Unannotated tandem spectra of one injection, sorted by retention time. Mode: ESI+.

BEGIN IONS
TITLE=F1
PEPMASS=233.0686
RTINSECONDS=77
105.034 999
109.065 441
130.064 470
139.038 294
160.993 338
163.025 338
164.078 353
169.930 294
181.081 294
197.014 558
227.974 397
END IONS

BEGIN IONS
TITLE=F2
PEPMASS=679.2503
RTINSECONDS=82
98.988 32
148.998 30
207.031 28
215.015 35
256.964 37
267.052 35
270.974 29
334.857 29
336.956 48
337.105 404
338.109 125
339.001 28
356.961 29
365.135 999
366.139 138
367.157 41
368.283 29
375.097 32
404.058 42
425.952 29
488.913 38
497.098 28
501.083 27
524.842 39
579.404 39
581.026 29
594.506 46
626.022 27
END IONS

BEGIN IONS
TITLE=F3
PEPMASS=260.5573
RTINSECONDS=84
106.037 656
109.065 770
119.001 656
131.081 713
153.079 827
176.976 542
183.015 628
185.108 514
219.147 942
233.053 884
242.952 571
245.240 942
257.257 999
END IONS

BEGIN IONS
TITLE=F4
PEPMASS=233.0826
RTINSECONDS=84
116.077 296
118.066 390
135.002 281
137.094 484
155.018 312
165.034 328
173.070 530
197.012 530
209.013 484
209.056 999
214.935 500
215.018 843
218.085 452
END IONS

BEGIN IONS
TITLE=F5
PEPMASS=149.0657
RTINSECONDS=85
84.959 91
95.052 136
98.976 73
105.034 999
114.970 73
135.035 82
END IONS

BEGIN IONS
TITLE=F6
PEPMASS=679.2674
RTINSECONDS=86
139.038 43
164.931 48
312.947 34
337.035 40
337.103 858
337.842 35
338.112 140
339.119 34
363.116 34
365.132 999
366.142 212
367.147 32
374.054 40
378.137 32
416.002 53
427.010 43
447.106 37
487.289 35
505.523 61
506.840 50
519.122 35
523.087 35
530.009 48
548.924 34
553.499 38
574.958 40
589.445 48
671.037 48
END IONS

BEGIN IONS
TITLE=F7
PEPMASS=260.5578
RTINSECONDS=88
105.033 403
167.022 461
184.025 711
190.094 442
199.099 327
213.052 442
219.055 653
236.917 346
237.018 307
237.056 403
241.062 307
242.068 999
243.017 480
243.054 423
244.121 480
253.945 365
END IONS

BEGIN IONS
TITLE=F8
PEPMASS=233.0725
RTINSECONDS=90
104.909 387
105.031 483
124.081 403
133.076 370
134.997 322
141.052 290
144.993 290
165.023 290
197.013 564
207.142 548
211.945 274
215.021 999
216.022 355
218.011 419
218.068 451
228.930 483
END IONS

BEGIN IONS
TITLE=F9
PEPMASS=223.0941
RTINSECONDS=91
105.047 75
140.066 44
155.975 44
179.074 50
196.020 34
200.001 31
203.116 48
207.098 53
207.138 28
210.053 30
213.080 62
216.960 30
219.049 25
223.096 999
END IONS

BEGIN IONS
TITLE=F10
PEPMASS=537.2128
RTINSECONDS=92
105.031 35
117.093 29
149.058 31
163.035 29
173.116 53
183.103 29
185.083 35
195.002 29
223.097 34
225.107 104
227.125 43
239.016 29
252.885 28
283.086 39
291.091 42
330.039 38
336.935 36
337.104 999
337.682 34
338.059 53
338.112 198
339.103 63
365.114 59
410.976 41
437.095 32
440.256 31
478.728 29
498.493 62
END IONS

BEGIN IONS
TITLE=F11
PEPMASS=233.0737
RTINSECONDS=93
105.033 101
118.004 38
167.025 45
174.100 44
188.026 53
190.230 42
197.013 40
212.101 51
215.977 59
218.071 97
230.995 36
233.077 999
END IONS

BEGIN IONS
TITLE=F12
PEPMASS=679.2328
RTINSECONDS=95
139.036 19
149.058 19
200.221 28
211.935 19
234.984 20
247.959 23
261.057 26
285.051 29
319.134 20
337.045 27
337.102 310
338.105 63
361.042 19
365.091 32
365.135 999
366.143 107
367.032 23
382.916 21
383.371 19
409.047 20
423.361 19
460.937 20
527.354 22
531.088 21
552.592 29
578.485 31
580.996 28
589.647 34
END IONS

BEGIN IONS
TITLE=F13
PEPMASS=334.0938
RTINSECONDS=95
89.058 31
95.078 28
105.035 122
106.036 33
110.099 41
118.918 43
130.966 35
149.059 999
150.064 266
151.062 40
158.081 38
197.046 33
199.064 28
211.978 35
215.021 30
233.034 28
237.078 36
245.038 51
256.953 45
261.058 35
264.927 41
282.086 61
291.034 36
311.218 35
317.100 38
329.105 69
332.169 38
334.092 116
END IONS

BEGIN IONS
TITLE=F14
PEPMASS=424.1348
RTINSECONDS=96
119.050 51
123.043 318
124.047 77
131.049 31
139.039 804
140.044 24
143.049 30
147.042 69
151.040 29
153.053 56
161.062 45
163.042 38
165.054 168
180.984 65
189.058 35
207.066 204
218.182 35
223.091 74
224.097 24
231.058 24
273.078 25
274.083 26
282.986 28
291.022 43
291.090 999
292.093 202
350.243 32
365.138 23
END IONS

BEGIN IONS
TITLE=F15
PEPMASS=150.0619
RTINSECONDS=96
84.954 93
95.046 86
99.005 116
104.961 63
105.034 999
106.862 60
132.007 127
135.101 86
147.065 119
150.062 775
END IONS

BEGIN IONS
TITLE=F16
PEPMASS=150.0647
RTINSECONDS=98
84.957 100
89.062 107
97.990 68
105.033 501
106.033 79
121.068 132
122.018 118
126.973 82
131.999 118
135.099 68
138.048 176
146.034 82
148.010 100
150.062 999
END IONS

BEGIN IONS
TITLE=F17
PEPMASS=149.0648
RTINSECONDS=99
81.036 115
85.997 133
86.977 106
105.033 999
106.038 97
135.105 318
146.034 186
END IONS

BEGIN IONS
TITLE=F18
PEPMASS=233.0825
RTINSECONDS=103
77.037 194
117.002 265
148.017 265
152.960 256
163.073 265
169.126 141
175.072 177
179.106 327
182.054 230
189.003 159
215.026 999
228.959 150
END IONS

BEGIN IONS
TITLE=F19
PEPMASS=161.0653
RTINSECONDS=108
84.962 86
97.067 74
97.991 68
125.061 107
126.043 140
131.979 71
138.045 68
139.052 226
144.089 54
148.057 86
156.974 92
161.065 999
END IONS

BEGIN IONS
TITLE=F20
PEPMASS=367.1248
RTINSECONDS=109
167.071 33
172.081 54
174.059 37
197.059 42
208.056 26
215.018 25
231.057 25
233.072 45
234.143 23
235.053 46
243.106 78
249.040 40
251.080 59
252.998 33
257.231 31
268.997 28
277.091 47
295.125 26
307.090 45
321.119 208
322.121 33
323.934 25
327.064 37
348.038 26
348.145 41
355.689 27
364.834 27
365.137 999
END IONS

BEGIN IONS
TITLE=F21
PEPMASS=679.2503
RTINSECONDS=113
119.074 40
131.064 32
137.057 27
203.042 47
233.083 28
251.827 35
259.829 31
279.134 23
285.070 29
290.994 22
299.134 23
332.080 25
337.104 489
338.060 41
338.112 224
340.152 35
365.064 30
365.136 999
366.140 220
366.947 30
397.148 25
421.060 32
424.980 25
520.168 35
533.052 25
557.003 23
580.624 26
664.846 23
END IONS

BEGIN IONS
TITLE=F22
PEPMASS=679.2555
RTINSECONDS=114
137.062 56
178.999 30
223.008 30
237.945 27
254.845 30
275.955 27
311.026 29
337.104 516
338.109 63
339.108 28
339.142 33
348.073 34
365.031 42
365.088 28
365.135 999
366.135 237
367.134 38
394.119 25
402.980 30
464.196 27
464.689 30
523.094 26
523.179 32
564.155 25
603.695 25
613.076 28
646.700 24
659.365 30
END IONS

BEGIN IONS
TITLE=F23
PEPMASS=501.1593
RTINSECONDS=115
131.070 76
137.058 59
164.985 50
175.076 52
185.076 78
197.017 66
233.065 54
241.146 97
257.165 97
291.099 76
326.101 59
336.197 59
344.977 61
370.115 64
371.080 61
377.109 76
386.053 64
398.011 61
400.664 52
417.075 68
418.067 52
444.981 59
455.255 57
479.166 59
493.004 59
499.108 104
499.152 87
501.161 999
END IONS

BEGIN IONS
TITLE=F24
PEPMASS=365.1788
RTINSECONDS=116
107.087 267
115.111 165
137.055 149
149.063 142
185.070 283
197.012 173
215.068 244
230.992 134
245.127 212
263.025 197
281.092 220
285.006 134
290.996 142
298.051 189
301.145 252
307.115 142
329.039 244
332.017 267
337.204 291
338.258 157
340.215 126
347.172 999
349.109 204
362.231 181
363.165 157
END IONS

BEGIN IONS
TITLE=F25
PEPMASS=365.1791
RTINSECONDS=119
136.063 101
149.018 111
149.061 141
162.944 101
164.082 146
167.072 298
168.068 101
192.950 146
199.111 116
203.109 116
207.997 131
217.074 182
221.017 136
224.016 106
226.959 96
241.041 146
259.117 116
266.855 96
314.138 212
317.116 252
335.092 177
342.978 121
347.140 156
347.175 560
348.186 111
349.192 166
363.165 192
365.176 999
END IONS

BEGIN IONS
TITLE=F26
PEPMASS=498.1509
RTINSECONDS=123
115.041 180
133.049 145
153.054 167
154.064 73
170.058 115
181.023 57
183.066 59
185.079 999
186.087 123
205.025 57
209.086 88
211.106 55
227.083 93
243.129 68
261.112 68
273.998 53
281.098 126
300.121 51
312.115 73
313.063 53
333.054 53
392.994 59
431.087 53
448.047 70
453.132 90
471.112 59
477.168 53
498.148 616
END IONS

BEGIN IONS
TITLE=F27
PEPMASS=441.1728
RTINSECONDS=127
134.097 77
140.069 89
140.102 98
161.053 89
163.077 98
167.084 68
169.090 83
173.090 108
197.046 117
202.965 101
203.053 98
225.110 71
234.081 71
238.011 86
254.058 83
265.009 169
299.033 92
318.071 71
362.973 77
372.040 77
383.948 71
388.159 95
389.128 120
395.943 101
400.065 71
439.160 126
439.221 105
441.172 999
END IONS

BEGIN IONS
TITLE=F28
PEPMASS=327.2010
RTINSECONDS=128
89.059 944
133.087 999
134.091 246
175.031 50
177.109 345
179.008 63
183.029 55
183.090 81
185.083 68
189.006 57
195.128 50
199.098 55
207.128 52
221.144 109
225.054 76
226.120 65
239.148 185
261.065 52
265.168 57
269.983 63
279.092 59
284.107 76
294.068 72
307.106 65
309.187 52
310.146 50
325.164 50
327.198 999
END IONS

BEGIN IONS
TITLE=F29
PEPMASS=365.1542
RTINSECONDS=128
130.016 77
136.006 45
154.070 43
159.087 47
197.018 43
219.084 56
222.051 41
224.982 54
232.109 43
264.009 60
273.112 80
277.100 60
278.348 64
280.074 56
285.110 43
293.151 51
305.094 47
305.158 273
306.158 43
310.079 51
317.115 73
330.044 45
337.107 64
347.106 45
347.160 71
349.156 47
362.949 52
363.160 999
END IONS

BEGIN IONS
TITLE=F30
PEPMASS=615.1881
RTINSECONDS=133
134.846 12
149.056 14
165.023 14
215.975 15
244.086 21
245.087 18
248.990 15
265.005 20
301.071 148
302.066 28
316.182 12
320.073 15
325.114 13
337.104 999
337.162 28
338.107 247
339.113 12
339.178 40
349.178 12
360.082 12
397.034 16
408.102 12
435.042 14
437.978 13
451.004 19
470.440 17
490.676 15
529.428 13
END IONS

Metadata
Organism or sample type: Homo sapiens
MS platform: maXis
Preparation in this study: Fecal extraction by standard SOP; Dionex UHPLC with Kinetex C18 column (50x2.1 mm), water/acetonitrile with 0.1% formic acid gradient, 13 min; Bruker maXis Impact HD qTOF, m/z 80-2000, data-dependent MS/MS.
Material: feces
Study: Danone fermentation study
